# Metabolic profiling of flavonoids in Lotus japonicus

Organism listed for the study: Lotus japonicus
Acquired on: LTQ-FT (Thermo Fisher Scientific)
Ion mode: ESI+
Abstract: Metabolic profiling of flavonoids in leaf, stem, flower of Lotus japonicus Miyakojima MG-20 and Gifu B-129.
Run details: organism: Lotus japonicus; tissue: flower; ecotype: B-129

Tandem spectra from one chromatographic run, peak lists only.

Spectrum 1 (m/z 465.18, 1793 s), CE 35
185.10	14;
303.13	1000;
304.19	175;
382.84	16

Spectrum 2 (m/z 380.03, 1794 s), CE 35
261.86	10;
262.89	30;
309.98	177;
310.93	454;
311.93	1000;
312.92	130

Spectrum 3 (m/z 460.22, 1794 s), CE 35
165.08	492;
233.25	13;
262.97	909;
263.96	28;
280.72	1000;
281.81	12;
415.18	53;
424.78	13;
442.03	15;
442.73	21

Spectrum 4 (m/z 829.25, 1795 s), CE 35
287.03	979;
287.70	22;
288.90	13;
432.99	1000;
579.14	13;
595.00	45;
622.24	18;
666.08	16

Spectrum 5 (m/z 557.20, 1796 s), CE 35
160.16	11;
226.06	14;
244.13	83;
245.10	10;
261.87	203;
262.99	21;
341.02	31;
359.21	13;
377.20	47;
377.82	583;
378.85	50;
393.99	10;
414.71	47;
418.87	13;
471.69	28;
510.07	40;
511.06	23;
520.75	68;
521.97	15;
540.02	1000;
541.15	180

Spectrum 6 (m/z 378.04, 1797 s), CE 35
243.05	13;
244.06	21;
261.85	33;
307.93	47;
308.98	152;
309.97	1000;
310.97	141

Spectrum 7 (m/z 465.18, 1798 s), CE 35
185.15	17;
289.26	12;
303.12	1000;
304.10	159;
419.04	12;
447.19	12

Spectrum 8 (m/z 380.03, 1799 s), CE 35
185.15	14;
309.97	190;
310.96	393;
311.99	1000;
312.98	115

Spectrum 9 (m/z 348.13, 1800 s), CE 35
124.06	1000;
125.13	95;
127.13	28;
142.02	680;
142.87	35;
166.12	335;
169.11	41;
184.15	64;
189.10	57;
190.15	66;
226.09	48;
250.17	33;
262.13	535;
263.28	74;
268.14	217;
269.11	29;
276.06	28;
286.18	72;
302.98	112;
304.06	324;
305.24	68;
307.11	30;
311.11	62;
312.11	333;
313.08	76;
329.14	54;
330.13	540;
331.19	129

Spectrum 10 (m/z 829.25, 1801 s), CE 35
287.11	926;
432.95	1000;
433.57	10;
594.78	40;
622.27	15

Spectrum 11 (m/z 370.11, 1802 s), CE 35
133.18	18;
177.03	25;
227.06	216;
228.24	22;
237.14	17;
239.32	11;
254.08	12;
271.10	387;
272.01	53;
274.73	18;
284.08	235;
299.13	304;
300.15	73;
308.07	41;
309.03	20;
322.04	21;
323.12	32;
324.24	45;
326.10	1000;
327.14	141;
328.18	13;
328.94	11;
333.37	10;
343.11	331;
344.12	47;
350.98	14;
353.05	17;
354.53	13

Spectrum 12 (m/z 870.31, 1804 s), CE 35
258.01	21;
276.09	26;
287.09	69;
420.12	11;
432.95	82;
438.14	1000;
439.21	131;
594.71	17
